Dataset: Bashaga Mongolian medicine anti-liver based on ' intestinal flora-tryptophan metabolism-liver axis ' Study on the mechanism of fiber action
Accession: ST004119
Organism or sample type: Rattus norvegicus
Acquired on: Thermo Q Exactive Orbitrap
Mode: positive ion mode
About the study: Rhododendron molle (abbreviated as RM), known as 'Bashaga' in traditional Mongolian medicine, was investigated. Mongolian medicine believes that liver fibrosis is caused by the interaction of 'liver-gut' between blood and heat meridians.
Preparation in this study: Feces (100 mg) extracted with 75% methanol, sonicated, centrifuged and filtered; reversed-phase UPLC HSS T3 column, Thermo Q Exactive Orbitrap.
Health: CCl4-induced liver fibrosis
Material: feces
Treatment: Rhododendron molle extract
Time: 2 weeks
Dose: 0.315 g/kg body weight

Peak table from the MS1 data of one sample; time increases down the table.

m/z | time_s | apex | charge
608.492 | 637 | 2.3e5 | -
590.485 | 637 | 2.2e5 | -
288.216 | 637 | 2.0e5 | -
303.232 | 639 | 1.2e6 | -
540.535 | 639 | 8.3e5 | 1
453.319 | 639 | 5.4e5 | -
116.144 | 639 | 2.2e5 | -
469.329 | 641 | 2.3e6 | -
397.346 | 641 | 1.9e6 | 1
372.347 | 641 | 1.1e6 | -
497.323 | 641 | 8.3e5 | 1
196.017 | 641 | 8.1e5 | -
133.530 | 641 | 5.3e5 | -
352.177 | 641 | 5.2e5 | -
153.993 | 641 | 5.1e5 | -
379.336 | 641 | 4.5e5 | -
323.294 | 641 | 2.6e5 | -
630.441 | 641 | 2.4e5 | -
395.363 | 643 | 2.2e6 | 1
205.017 | 643 | 2.2e6 | -
177.127 | 643 | 1.7e6 | -
463.281 | 643 | 1.4e6 | -
200.227 | 643 | 1.3e6 | -
163.991 | 643 | 1.2e6 | -
441.336 | 643 | 1.2e6 | 1
191.106 | 643 | 9.3e5 | -
378.334 | 643 | 9.3e5 | -
179.985 | 643 | 7.3e5 | -
457.330 | 643 | 6.8e5 | -
151.075 | 643 | 6.5e5 | -
425.305 | 643 | 6.1e5 | -
128.951 | 643 | 5.7e5 | -
142.984 | 643 | 5.5e5 | -
153.011 | 643 | 4.3e5 | -
417.373 | 643 | 3.7e5 | -
497.343 | 643 | 3.2e5 | -
381.351 | 643 | 2.7e5 | -
734.577 | 643 | 2.1e5 | -
326.378 | 643 | 2.0e5 | -
311.258 | 645 | 2.1e6 | 1
573.333 | 645 | 1.8e6 | -
130.154 | 645 | 6.4e5 | -
200.222 | 645 | 4.9e5 | -
475.285 | 645 | 4.2e5 | -
221.012 | 645 | 3.2e5 | -
529.340 | 645 | 3.1e5 | -
640.518 | 645 | 2.7e5 | -
333.240 | 648 | 2.4e6 | 1
405.351 | 648 | 2.2e6 | 1
124.087 | 648 | 2.0e6 | -
217.195 | 648 | 1.7e6 | -
399.326 | 648 | 1.1e6 | -
127.039 | 648 | 1.0e6 | -
361.167 | 648 | 9.3e5 | -
537.394 | 648 | 6.8e5 | -
723.388 | 648 | 6.5e5 | -
589.410 | 648 | 6.0e5 | 2
399.362 | 648 | 4.1e5 | -
287.237 | 648 | 3.4e5 | -
187.148 | 648 | 3.4e5 | -
479.847 | 648 | 2.2e5 | -
391.320 | 650 | 1.7e6 | -
523.371 | 650 | 1.1e6 | 2
411.326 | 650 | 9.9e5 | -
132.035 | 650 | 9.5e5 | -
365.320 | 650 | 7.4e5 | -
635.485 | 650 | 6.8e5 | -
721.386 | 650 | 6.8e5 | -
354.300 | 650 | 6.7e5 | -
359.167 | 650 | 5.3e5 | -
589.482 | 650 | 5.3e5 | -
547.862 | 650 | 5.1e5 | 2
309.278 | 650 | 4.9e5 | -
567.899 | 650 | 4.0e5 | -
133.033 | 650 | 3.7e5 | -
111.985 | 650 | 3.6e5 | -
631.484 | 650 | 3.3e5 | -
241.104 | 650 | 3.0e5 | -
571.381 | 650 | 2.7e5 | -
130.967 | 650 | 2.6e5 | -
545.383 | 652 | 1.2e6 | 2
439.357 | 652 | 7.2e5 | -
481.293 | 652 | 6.7e5 | -
132.102 | 652 | 3.3e5 | -
624.519 | 652 | 2.7e5 | -
495.344 | 654 | 2.2e6 | 1
388.288 | 654 | 1.9e6 | -
424.332 | 654 | 1.9e6 | -
381.204 | 654 | 1.1e6 | -
473.362 | 654 | 6.5e5 | -
525.849 | 654 | 6.1e5 | -
205.122 | 654 | 5.4e5 | -
822.555 | 654 | 3.2e5 | -
224.012 | 654 | 2.6e5 | -
439.319 | 656 | 1.0e6 | -
513.337 | 656 | 8.2e5 | -
453.334 | 656 | 6.1e5 | -
406.329 | 656 | 4.4e5 | -
778.530 | 656 | 2.8e5 | -
409.382 | 656 | 2.6e5 | -
478.305 | 658 | 2.2e6 | -
423.325 | 658 | 2.2e6 | -
463.318 | 658 | 1.5e6 | -
455.315 | 658 | 1.2e6 | -
501.358 | 658 | 1.1e6 | 2
471.345 | 658 | 9.2e5 | -
503.836 | 658 | 8.4e5 | 2
587.425 | 658 | 5.7e5 | -
734.504 | 658 | 5.6e5 | -
446.315 | 658 | 5.2e5 | -
481.823 | 658 | 5.2e5 | -
331.263 | 658 | 5.0e5 | -
607.493 | 658 | 5.0e5 | 1
368.316 | 658 | 4.3e5 | -
661.464 | 658 | 3.9e5 | -
574.454 | 658 | 3.2e5 | -
571.472 | 658 | 3.0e5 | -
427.303 | 658 | 2.8e5 | -
382.186 | 658 | 2.8e5 | -
421.194 | 658 | 2.6e5 | -
315.178 | 658 | 2.2e5 | -
410.347 | 658 | 2.1e5 | -
357.300 | 660 | 2.1e6 | -
615.459 | 660 | 2.0e6 | 1
177.164 | 660 | 1.7e6 | -
203.179 | 660 | 1.5e6 | -
263.237 | 660 | 1.4e6 | -
633.469 | 660 | 1.4e6 | 1
479.312 | 660 | 1.4e6 | 1
570.545 | 660 | 1.3e6 | 1
339.162 | 660 | 1.3e6 | -
613.444 | 660 | 1.3e6 | -
138.995 | 660 | 1.2e6 | -
469.343 | 660 | 1.1e6 | -
175.148 | 660 | 1.1e6 | -
193.159 | 660 | 1.1e6 | -
354.373 | 660 | 1.1e6 | -
896.630 | 660 | 1.0e6 | 1
281.247 | 660 | 9.3e5 | -
592.527 | 660 | 9.0e5 | 1
141.959 | 660 | 8.1e5 | -
690.477 | 660 | 8.1e5 | 1
565.409 | 660 | 7.8e5 | -
231.211 | 660 | 7.8e5 | -
431.325 | 660 | 7.7e5 | -
940.655 | 660 | 7.1e5 | 1
376.193 | 660 | 7.1e5 | -
663.422 | 660 | 6.8e5 | -
646.451 | 660 | 6.7e5 | 1
611.427 | 660 | 6.6e5 | -
485.323 | 660 | 6.5e5 | -
371.240 | 660 | 6.2e5 | -
205.195 | 660 | 6.2e5 | -
215.179 | 660 | 5.7e5 | -
201.164 | 660 | 5.5e5 | -
133.101 | 660 | 5.3e5 | -
257.226 | 660 | 5.2e5 | -
495.308 | 660 | 5.0e5 | -
664.426 | 660 | 4.9e5 | -
109.102 | 660 | 4.8e5 | -
573.450 | 660 | 4.8e5 | -
629.438 | 660 | 4.7e5 | -
123.117 | 660 | 4.6e5 | -
632.456 | 660 | 4.5e5 | -
467.350 | 660 | 4.4e5 | -
735.503 | 660 | 4.4e5 | -
659.448 | 660 | 4.4e5 | -
515.353 | 660 | 4.3e5 | -
607.381 | 660 | 4.1e5 | -
119.086 | 660 | 3.8e5 | -
984.681 | 660 | 3.8e5 | -
111.067 | 660 | 3.7e5 | -
591.497 | 660 | 3.7e5 | -
573.413 | 660 | 3.7e5 | -
473.309 | 660 | 3.7e5 | -
901.584 | 660 | 3.6e5 | -
651.407 | 660 | 3.5e5 | -
695.433 | 660 | 3.5e5 | -
271.242 | 660 | 3.3e5 | -
665.496 | 660 | 3.3e5 | -
641.438 | 660 | 3.1e5 | -
447.383 | 660 | 3.0e5 | -
465.165 | 660 | 3.0e5 | -
180.990 | 660 | 3.0e5 | -
162.907 | 660 | 2.9e5 | -
565.273 | 660 | 2.8e5 | -
661.500 | 660 | 2.7e5 | -
399.212 | 660 | 2.4e5 | -
627.459 | 660 | 2.2e5 | -
535.303 | 663 | 2.6e6 | -
543.398 | 663 | 1.1e6 | -
457.367 | 663 | 6.6e5 | -
415.320 | 663 | 6.1e5 | -
169.122 | 663 | 5.9e5 | -
609.448 | 663 | 3.8e5 | -
625.480 | 663 | 2.5e5 | -
852.603 | 665 | 1.3e6 | 1
479.348 | 665 | 1.1e6 | 1
631.490 | 665 | 8.5e5 | 1
432.324 | 665 | 7.2e5 | -
643.455 | 665 | 5.5e5 | 1
469.293 | 665 | 5.2e5 | -
445.277 | 665 | 4.0e5 | -
419.352 | 665 | 3.9e5 | -
514.323 | 665 | 3.8e5 | -
507.231 | 665 | 3.6e5 | -
345.204 | 665 | 2.8e5 | -
605.476 | 665 | 2.1e5 | -
521.384 | 667 | 1.7e6 | -
808.577 | 667 | 1.3e6 | 1
523.858 | 667 | 8.2e5 | -
369.261 | 667 | 7.6e5 | -
228.232 | 667 | 4.1e5 | -
813.532 | 667 | 3.3e5 | -
293.211 | 667 | 2.4e5 | -
443.298 | 667 | 2.3e5 | -
383.313 | 669 | 1.6e6 | -
764.550 | 669 | 1.1e6 | 1
319.263 | 669 | 9.4e5 | -
364.305 | 669 | 7.6e5 | -
386.362 | 669 | 6.9e5 | -
502.349 | 669 | 6.8e5 | -
356.334 | 669 | 2.9e5 | -
387.199 | 669 | 2.9e5 | -
291.232 | 669 | 2.7e5 | -
248.149 | 669 | 2.6e5 | -
110.522 | 671 | 2.3e6 | -
130.154 | 671 | 7.2e5 | -
936.681 | 671 | 6.3e5 | -
363.289 | 671 | 5.5e5 | -
429.336 | 671 | 5.5e5 | -
857.558 | 671 | 4.3e5 | -
725.479 | 671 | 3.7e5 | -
769.506 | 671 | 2.8e5 | -
591.335 | 671 | 2.1e5 | -
426.233 | 671 | 2.1e5 | -
461.362 | 673 | 2.3e6 | -
892.656 | 673 | 1.8e6 | -
457.822 | 673 | 1.6e6 | 2
414.303 | 673 | 1.5e6 | -
720.524 | 673 | 1.0e6 | 1
469.365 | 673 | 1.0e6 | -
149.133 | 673 | 9.4e5 | -
163.148 | 673 | 8.5e5 | -
191.179 | 673 | 8.4e5 | -
135.117 | 673 | 7.9e5 | -
676.500 | 673 | 7.2e5 | -
602.428 | 673 | 7.1e5 | -
195.174 | 673 | 5.5e5 | -
483.345 | 673 | 5.4e5 | -
600.415 | 673 | 5.4e5 | -
421.329 | 673 | 4.3e5 | -
420.346 | 673 | 4.2e5 | -
355.245 | 673 | 3.4e5 | -
681.454 | 673 | 2.7e5 | -
777.573 | 673 | 2.4e5 | -
605.314 | 673 | 2.4e5 | -
243.084 | 673 | 2.4e5 | -
422.274 | 673 | 2.3e5 | -
781.527 | 673 | 2.1e5 | -
693.329 | 673 | 1.8e5 | -
185.008 | 673 | 1.8e5 | -
431.188 | 673 | 1.8e5 | -
455.346 | 675 | 1.8e6 | 2
575.467 | 675 | 1.4e6 | 1
121.101 | 675 | 4.0e5 | -
460.300 | 675 | 3.0e5 | -
658.472 | 675 | 2.5e5 | -
282.279 | 678 | 1.9e6 | -
421.310 | 678 | 1.7e6 | 1
439.320 | 678 | 1.4e6 | -
462.310 | 678 | 1.1e6 | -
435.809 | 678 | 1.1e6 | -
165.091 | 678 | 1.1e6 | -
384.383 | 678 | 9.9e5 | -
415.357 | 678 | 9.7e5 | -
440.326 | 678 | 7.3e5 | -
397.346 | 678 | 5.3e5 | -
438.288 | 678 | 5.1e5 | -
632.473 | 678 | 5.0e5 | -
675.479 | 678 | 2.9e5 | -
350.290 | 678 | 2.6e5 | -
126.066 | 678 | 2.5e5 | -
187.126 | 678 | 2.2e5 | -
354.300 | 678 | 1.9e5 | -
296.149 | 678 | 1.9e5 | -
307.263 | 680 | 1.8e6 | -
809.556 | 680 | 1.5e6 | 1
443.388 | 680 | 1.4e6 | 1
465.370 | 680 | 1.4e6 | 1
383.313 | 680 | 8.7e5 | -
584.421 | 680 | 8.1e5 | -
460.415 | 680 | 7.8e5 | 1
363.183 | 680 | 4.8e5 | -
513.355 | 680 | 3.5e5 | -
589.446 | 680 | 3.1e5 | -
396.370 | 680 | 3.0e5 | -
544.421 | 680 | 2.8e5 | -
200.218 | 680 | 2.6e5 | -
716.441 | 680 | 2.0e5 | -
765.530 | 682 | 1.4e6 | -
400.329 | 682 | 3.3e5 | -
143.959 | 682 | 1.8e5 | -
364.321 | 684 | 2.4e6 | 1
721.505 | 684 | 1.3e6 | -
401.341 | 684 | 8.7e5 | -
542.317 | 684 | 4.4e5 | -
558.384 | 684 | 2.9e5 | -
512.379 | 684 | 2.7e5 | -
475.341 | 684 | 2.4e5 | -
253.252 | 686 | 2.2e6 | -
263.237 | 686 | 1.6e6 | -
677.479 | 686 | 1.4e6 | -
296.295 | 686 | 1.2e6 | -
330.300 | 686 | 9.8e5 | -
457.365 | 686 | 8.8e5 | -
410.399 | 686 | 4.1e5 | -
374.224 | 686 | 1.9e5 | -
382.331 | 688 | 2.1e6 | 1
633.453 | 688 | 1.4e6 | -
291.268 | 688 | 5.3e5 | -
464.388 | 688 | 3.8e5 | -
309.242 | 688 | 3.4e5 | -
644.420 | 688 | 3.4e5 | -
688.550 | 688 | 2.6e5 | -
631.358 | 688 | 2.5e5 | -
427.319 | 688 | 2.3e5 | -
381.315 | 688 | 2.2e5 | -
108.518 | 688 | 1.8e5 | -
447.256 | 688 | 1.8e5 | -
441.372 | 690 | 1.6e6 | 1
589.427 | 690 | 1.5e6 | 1
423.362 | 690 | 1.3e6 | -
476.410 | 690 | 6.3e5 | -
112.520 | 690 | 4.8e5 | -
457.255 | 690 | 1.8e5 | -
103.095 | 693 | 1.9e5 | -
499.272 | 693 | 1.9e5 | -
371.101 | 695 | 2.4e6 | -
496.420 | 695 | 2.3e6 | -
483.308 | 695 | 1.5e6 | 1
445.331 | 695 | 1.4e6 | -
554.175 | 695 | 1.3e6 | -
501.376 | 695 | 1.2e6 | -
412.320 | 695 | 1.1e6 | -
629.417 | 695 | 9.3e5 | 1
545.402 | 695 | 9.2e5 | -
429.336 | 695 | 8.6e5 | -
661.406 | 695 | 7.4e5 | 1
485.324 | 695 | 6.2e5 | -
499.339 | 695 | 3.6e5 | -
440.286 | 695 | 2.4e5 | -
557.444 | 695 | 2.2e5 | -
111.067 | 695 | 1.8e5 | -
177.164 | 697 | 2.0e6 | -
193.159 | 697 | 1.8e6 | -
645.469 | 697 | 1.8e6 | 1
203.179 | 697 | 1.7e6 | -
315.268 | 697 | 1.4e6 | -
175.148 | 697 | 1.2e6 | -
452.395 | 697 | 1.1e6 | -
191.179 | 697 | 1.1e6 | -
233.190 | 697 | 1.1e6 | -
457.350 | 697 | 1.1e6 | -
413.324 | 697 | 1.0e6 | -
215.179 | 697 | 9.1e5 | -
247.205 | 697 | 8.3e5 | -
257.226 | 697 | 8.1e5 | -
369.297 | 697 | 7.7e5 | -
130.154 | 697 | 7.6e5 | -
231.211 | 697 | 7.2e5 | -
133.101 | 697 | 6.7e5 | -
245.226 | 697 | 6.5e5 | -
201.164 | 697 | 6.1e5 | -
109.102 | 697 | 5.9e5 | -
391.341 | 697 | 5.6e5 | -
631.454 | 697 | 5.2e5 | -
147.117 | 697 | 4.9e5 | -
599.464 | 697 | 4.7e5 | -
161.132 | 697 | 4.7e5 | -
457.330 | 697 | 4.4e5 | -
119.086 | 697 | 4.3e5 | -
347.315 | 697 | 4.2e5 | -
271.242 | 697 | 3.8e5 | -
243.211 | 697 | 3.8e5 | -
333.278 | 697 | 3.5e5 | -
125.090 | 697 | 2.6e5 | -
425.304 | 697 | 2.1e5 | -
537.535 | 697 | 2.0e5 | -
158.154 | 697 | 1.8e5 | -
421.331 | 699 | 1.2e6 | -
229.195 | 699 | 1.1e6 | -
205.195 | 699 | 5.9e5 | -
261.221 | 699 | 5.3e5 | -
207.175 | 699 | 3.8e5 | -
187.148 | 699 | 3.6e5 | -
145.101 | 699 | 2.2e5 | -
613.443 | 701 | 2.2e6 | 1
165.091 | 701 | 1.6e6 | -
452.362 | 701 | 1.1e6 | -
